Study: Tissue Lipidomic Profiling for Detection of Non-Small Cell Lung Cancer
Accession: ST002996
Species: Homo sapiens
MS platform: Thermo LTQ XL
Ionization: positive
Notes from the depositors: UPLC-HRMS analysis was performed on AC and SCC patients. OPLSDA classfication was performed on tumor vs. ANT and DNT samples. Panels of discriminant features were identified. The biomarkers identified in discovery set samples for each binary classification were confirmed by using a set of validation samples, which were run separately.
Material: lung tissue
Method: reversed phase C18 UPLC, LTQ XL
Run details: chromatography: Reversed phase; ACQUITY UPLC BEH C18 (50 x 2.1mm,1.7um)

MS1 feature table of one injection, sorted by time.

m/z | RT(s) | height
430.782 | 12 | 1.8e3
209.137 | 12 | 1.1e3
102.134 | 14 | 1.3e3
186.222 | 17 | 1.9e3
388.396 | 17 | 1.7e3
213.006 | 19 | 3.5e3
452.299 | 19 | 2.4e3
219.109 | 19 | 1.2e3
301.143 | 21 | 4.0e3
360.359 | 21 | 1.6e3
179.063 | 21 | 1.4e3
88.075 | 24 | 3.9e4
102.124 | 24 | 3.3e3
435.318 | 24 | 2.6e3
442.403 | 24 | 2.1e3
103.111 | 26 | 5.9e4
103.130 | 26 | 5.0e4
60.044 | 26 | 4.9e4
116.142 | 26 | 3.8e4
78.090 | 26 | 1.2e4
328.286 | 26 | 2.2e3
429.291 | 26 | 2.1e3
61.064 | 29 | 5.4e4
413.268 | 29 | 9.3e3
132.100 | 31 | 4.8e4
199.297 | 31 | 1.6e4
474.304 | 31 | 1.2e4
104.099 | 33 | 4.9e4
162.147 | 33 | 4.5e4
162.106 | 33 | 4.2e4
118.087 | 33 | 3.8e4
60.080 | 33 | 3.8e4
218.139 | 33 | 3.3e4
162.104 | 33 | 3.2e4
104.095 | 33 | 2.8e4
104.119 | 33 | 2.7e4
104.093 | 33 | 2.7e4
144.102 | 33 | 2.6e4
118.081 | 33 | 1.1e4
150.113 | 33 | 9.7e3
160.132 | 35 | 5.9e4
104.112 | 35 | 5.7e4
104.101 | 35 | 5.6e4
104.113 | 35 | 5.4e4
106.049 | 35 | 4.9e4
104.113 | 35 | 4.8e4
104.100 | 35 | 4.6e4
148.934 | 35 | 4.5e4
162.119 | 35 | 4.5e4
104.097 | 35 | 4.1e4
199.300 | 35 | 3.8e4
120.101 | 35 | 3.7e4
162.107 | 35 | 3.7e4
182.080 | 35 | 3.6e4
166.121 | 35 | 3.2e4
204.131 | 35 | 3.1e4
226.103 | 35 | 2.8e4
226.950 | 35 | 2.7e4
123.970 | 35 | 2.7e4
162.121 | 35 | 2.5e4
160.134 | 35 | 2.3e4
429.893 | 35 | 2.3e4
192.023 | 35 | 2.3e4
162.123 | 35 | 2.3e4
162.101 | 35 | 2.2e4
166.123 | 35 | 2.0e4
169.057 | 35 | 2.0e4
199.304 | 35 | 2.0e4
619.044 | 35 | 1.7e4
226.106 | 35 | 1.6e4
54.121 | 35 | 1.5e4
199.294 | 35 | 1.4e4
241.816 | 35 | 1.3e4
58.618 | 35 | 1.2e4
199.291 | 35 | 1.2e4
60.454 | 35 | 1.2e4
67.481 | 35 | 9.9e3
53.550 | 35 | 9.4e3
246.168 | 35 | 9.1e3
100.075 | 35 | 7.7e3
68.783 | 35 | 7.4e3
150.057 | 38 | 5.0e4
123.054 | 38 | 4.7e4
218.210 | 38 | 4.7e4
242.924 | 38 | 4.1e4
118.084 | 38 | 3.9e4
184.096 | 38 | 3.5e4
182.082 | 38 | 3.2e4
235.179 | 38 | 3.2e4
232.156 | 38 | 2.9e4
207.148 | 38 | 2.5e4
189.158 | 38 | 2.5e4
235.182 | 38 | 2.4e4
289.149 | 38 | 2.4e4
70.936 | 38 | 2.2e4
176.127 | 38 | 2.0e4
209.091 | 38 | 2.0e4
173.077 | 38 | 1.9e4
150.013 | 38 | 1.7e4
152.056 | 38 | 1.4e4
315.838 | 38 | 1.3e4
797.190 | 38 | 1.3e4
150.059 | 38 | 1.2e4
172.132 | 38 | 1.1e4
54.118 | 38 | 1.1e4
70.786 | 38 | 1.0e4
54.123 | 38 | 9.7e3
146.119 | 38 | 9.7e3
74.096 | 38 | 9.2e3
191.063 | 38 | 8.9e3
78.960 | 38 | 6.4e3
175.120 | 40 | 5.6e4
228.198 | 40 | 3.9e4
74.059 | 40 | 1.6e4
197.100 | 40 | 1.6e4
120.066 | 40 | 1.3e4
114.090 | 40 | 1.1e4
138.054 | 40 | 7.1e3
437.190 | 42 | 5.0e4
246.244 | 42 | 4.9e4
518.305 | 42 | 4.6e4
362.329 | 42 | 4.0e4
134.044 | 42 | 3.7e4
518.314 | 42 | 3.2e4
393.282 | 42 | 2.2e4
62.059 | 42 | 2.0e4
290.268 | 42 | 1.8e4
216.159 | 42 | 9.4e3
68.781 | 42 | 8.5e3
60.452 | 42 | 8.1e3
229.165 | 42 | 7.7e3
188.175 | 44 | 2.5e4
54.127 | 44 | 7.6e3
69.637 | 44 | 6.8e3
433.237 | 47 | 5.6e4
272.260 | 47 | 3.1e4
526.294 | 47 | 2.8e4
304.297 | 47 | 2.8e4
72.073 | 47 | 2.6e4
526.285 | 47 | 2.6e4
273.493 | 47 | 2.4e4
344.277 | 47 | 1.7e4
130.085 | 47 | 1.1e4
346.334 | 49 | 4.5e4
199.302 | 49 | 2.6e4
396.307 | 49 | 2.2e4
126.102 | 49 | 2.0e4
332.296 | 49 | 7.5e3
332.319 | 51 | 3.7e4
316.303 | 51 | 2.7e4
296.261 | 51 | 2.6e4
334.212 | 51 | 2.4e4
112.089 | 51 | 1.9e4
318.243 | 51 | 1.3e4
117.138 | 51 | 7.3e3
197.412 | 53 | 3.7e4
318.302 | 53 | 3.6e4
320.253 | 53 | 3.1e4
318.238 | 53 | 2.6e4
279.161 | 53 | 2.5e4
302.267 | 53 | 1.7e4
272.299 | 53 | 1.3e4
79.081 | 53 | 1.3e4
370.334 | 53 | 1.3e4
122.125 | 53 | 6.1e3
197.408 | 53 | 5.9e3
88.111 | 53 | 5.5e3
284.293 | 56 | 3.8e4
286.272 | 56 | 3.4e4
112.088 | 56 | 3.1e4
448.338 | 56 | 2.7e4
416.333 | 56 | 2.6e4
336.227 | 56 | 2.5e4
442.348 | 56 | 2.5e4
289.297 | 56 | 2.5e4
370.328 | 56 | 2.2e4
386.323 | 56 | 2.2e4
320.258 | 56 | 1.9e4
170.065 | 56 | 1.6e4
298.277 | 56 | 1.6e4
442.356 | 56 | 1.3e4
280.160 | 56 | 1.2e4
332.326 | 56 | 9.5e3
308.293 | 56 | 9.3e3
386.329 | 56 | 9.2e3
284.329 | 58 | 3.6e4
308.278 | 58 | 3.0e4
282.277 | 58 | 3.0e4
425.341 | 58 | 2.3e4
398.229 | 58 | 1.9e4
96.063 | 58 | 7.5e3
619.018 | 58 | 7.4e3
350.304 | 58 | 6.9e3
400.374 | 60 | 2.3e4
114.065 | 60 | 1.6e4
280.163 | 60 | 9.6e3
112.092 | 60 | 6.6e3
54.124 | 60 | 4.7e3
502.311 | 62 | 4.4e4
314.303 | 62 | 2.9e4
302.308 | 62 | 1.9e4
242.210 | 62 | 1.4e4
172.132 | 62 | 1.0e4
967.214 | 62 | 9.1e3
151.096 | 62 | 8.7e3
335.292 | 62 | 8.7e3
344.349 | 62 | 7.8e3
350.314 | 62 | 6.4e3
241.806 | 62 | 6.0e3
61.064 | 65 | 5.9e4
376.317 | 65 | 4.4e4
444.365 | 65 | 4.3e4
390.273 | 65 | 2.6e4
452.376 | 65 | 2.5e4
278.246 | 65 | 2.3e4
214.179 | 65 | 2.3e4
286.308 | 65 | 2.0e4
354.339 | 65 | 1.8e4
526.426 | 65 | 8.3e3
330.300 | 65 | 7.7e3
334.308 | 65 | 7.7e3
324.324 | 65 | 7.6e3
422.299 | 65 | 6.7e3
240.195 | 65 | 4.7e3
78.090 | 67 | 4.4e4
414.354 | 67 | 3.3e4
326.303 | 67 | 2.2e4
414.362 | 67 | 1.3e4
438.374 | 67 | 1.0e4
482.401 | 67 | 8.8e3
128.070 | 67 | 8.7e3
85.058 | 67 | 8.4e3
424.359 | 67 | 7.6e3
365.242 | 67 | 4.6e3
401.351 | 69 | 9.6e3
406.332 | 69 | 7.5e3
328.319 | 69 | 7.0e3
156.076 | 71 | 4.3e4
480.304 | 71 | 2.5e4
312.360 | 71 | 2.2e4
59.048 | 71 | 2.0e4
380.275 | 71 | 1.7e4
353.327 | 71 | 1.3e4
597.515 | 71 | 1.1e4
403.400 | 71 | 8.9e3
350.324 | 71 | 8.6e3
376.322 | 71 | 8.0e3
297.293 | 71 | 7.7e3
301.139 | 71 | 5.8e3
199.132 | 71 | 4.5e3
216.158 | 74 | 4.0e4
480.340 | 74 | 2.9e4
408.290 | 74 | 2.9e4
326.375 | 74 | 2.2e4
408.297 | 74 | 1.8e4
560.526 | 74 | 1.6e4
284.220 | 74 | 1.5e4
302.244 | 74 | 1.5e4
428.380 | 74 | 1.3e4
135.116 | 74 | 1.0e4
268.225 | 74 | 9.1e3
338.339 | 74 | 7.1e3
100.075 | 74 | 3.5e3
482.356 | 76 | 4.2e4
439.297 | 76 | 2.4e4
482.363 | 76 | 1.9e4
526.308 | 76 | 1.6e4
199.306 | 76 | 1.2e4
510.350 | 76 | 1.1e4
380.349 | 76 | 1.1e4
384.307 | 76 | 1.0e4
332.147 | 76 | 8.3e3
421.022 | 76 | 7.9e3
440.369 | 76 | 7.5e3
79.075 | 76 | 7.4e3
136.061 | 76 | 6.4e3
510.358 | 76 | 5.6e3
189.096 | 76 | 3.9e3
197.336 | 76 | 3.8e3
103.111 | 78 | 5.3e4
392.289 | 78 | 1.7e4
508.371 | 78 | 1.3e4
464.316 | 78 | 1.2e4
100.111 | 78 | 5.2e3
246.168 | 78 | 4.0e3
180.080 | 78 | 4.0e3
60.044 | 80 | 4.8e4
60.080 | 80 | 2.9e4
88.075 | 80 | 2.6e4
464.309 | 80 | 2.4e4
134.045 | 80 | 6.4e3
230.173 | 80 | 5.4e3
54.118 | 80 | 4.3e3
196.117 | 80 | 4.2e3
395.360 | 80 | 3.7e3
388.391 | 80 | 3.5e3
151.035 | 80 | 2.8e3
197.127 | 83 | 4.3e4
171.148 | 83 | 4.3e4
384.350 | 83 | 1.9e4
413.263 | 83 | 8.1e3
205.084 | 83 | 7.4e3
117.101 | 83 | 3.1e3
299.303 | 87 | 5.5e4
408.294 | 87 | 2.0e4
537.539 | 87 | 1.9e4
256.229 | 87 | 1.7e4
431.387 | 87 | 1.4e4
538.534 | 87 | 1.3e4
228.174 | 87 | 1.1e4
96.088 | 87 | 1.0e4
228.172 | 87 | 1.0e4
244.206 | 87 | 9.6e3
444.382 | 87 | 7.3e3
283.838 | 87 | 4.3e3
209.176 | 90 | 4.7e4
208.169 | 90 | 4.0e4
771.640 | 90 | 4.0e4
282.286 | 90 | 3.2e4
147.116 | 90 | 3.0e4
667.602 | 90 | 2.6e4
64.014 | 90 | 2.6e4
256.265 | 90 | 2.5e4
282.271 | 90 | 2.3e4
793.620 | 90 | 1.7e4
133.100 | 90 | 1.6e4
57.049 | 90 | 1.5e4
99.079 | 90 | 1.5e4
273.493 | 90 | 1.5e4
226.182 | 90 | 1.4e4
85.064 | 90 | 1.3e4
429.857 | 90 | 1.1e4
114.090 | 90 | 1.0e4
250.179 | 90 | 9.2e3
368.316 | 90 | 8.0e3
210.184 | 90 | 7.6e3
54.111 | 90 | 6.5e3
197.493 | 90 | 6.5e3
242.174 | 90 | 6.5e3
244.215 | 90 | 6.5e3
180.173 | 90 | 5.9e3
199.313 | 90 | 5.9e3
109.064 | 90 | 5.8e3
431.363 | 90 | 5.8e3
286.236 | 90 | 5.7e3
244.211 | 90 | 5.6e3
197.332 | 90 | 5.5e3
97.100 | 90 | 5.0e3
755.341 | 90 | 3.6e3
62.617 | 92 | 4.2e4
272.221 | 92 | 4.1e4
228.205 | 92 | 2.9e4
227.163 | 92 | 2.6e4
270.245 | 92 | 2.1e4
250.176 | 92 | 2.0e4
199.303 | 92 | 1.9e4
244.179 | 92 | 1.9e4
174.137 | 92 | 1.8e4
186.044 | 92 | 1.7e4
272.224 | 92 | 1.5e4
171.150 | 92 | 1.5e4
304.264 | 92 | 1.0e4
366.229 | 92 | 1.0e4
368.313 | 92 | 9.2e3
228.227 | 92 | 9.2e3
193.160 | 92 | 7.7e3
100.075 | 92 | 7.2e3
228.232 | 92 | 6.9e3
70.570 | 92 | 6.9e3
1229.912 | 92 | 6.5e3
244.225 | 92 | 5.7e3
123.116 | 92 | 4.6e3
483.323 | 94 | 5.4e4
304.259 | 94 | 5.2e4
197.412 | 94 | 2.8e4
227.214 | 94 | 1.5e4
64.017 | 94 | 1.4e4
282.264 | 94 | 1.0e4
60.450 | 94 | 5.4e3
408.283 | 94 | 5.3e3
66.134 | 94 | 3.0e3
283.352 | 94 | 2.9e3
424.284 | 96 | 4.1e4
387.327 | 96 | 3.8e4
667.591 | 96 | 2.9e4
228.185 | 96 | 2.5e4
121.100 | 96 | 2.3e4
279.161 | 96 | 2.1e4
362.300 | 96 | 1.6e4
244.208 | 96 | 1.4e4
410.318 | 96 | 1.3e4
228.179 | 96 | 1.2e4
793.632 | 96 | 1.2e4
209.179 | 96 | 1.1e4
244.204 | 96 | 1.1e4
173.135 | 96 | 1.0e4
172.132 | 96 | 9.8e3
244.176 | 96 | 9.5e3
199.309 | 96 | 9.4e3
117.069 | 96 | 9.4e3
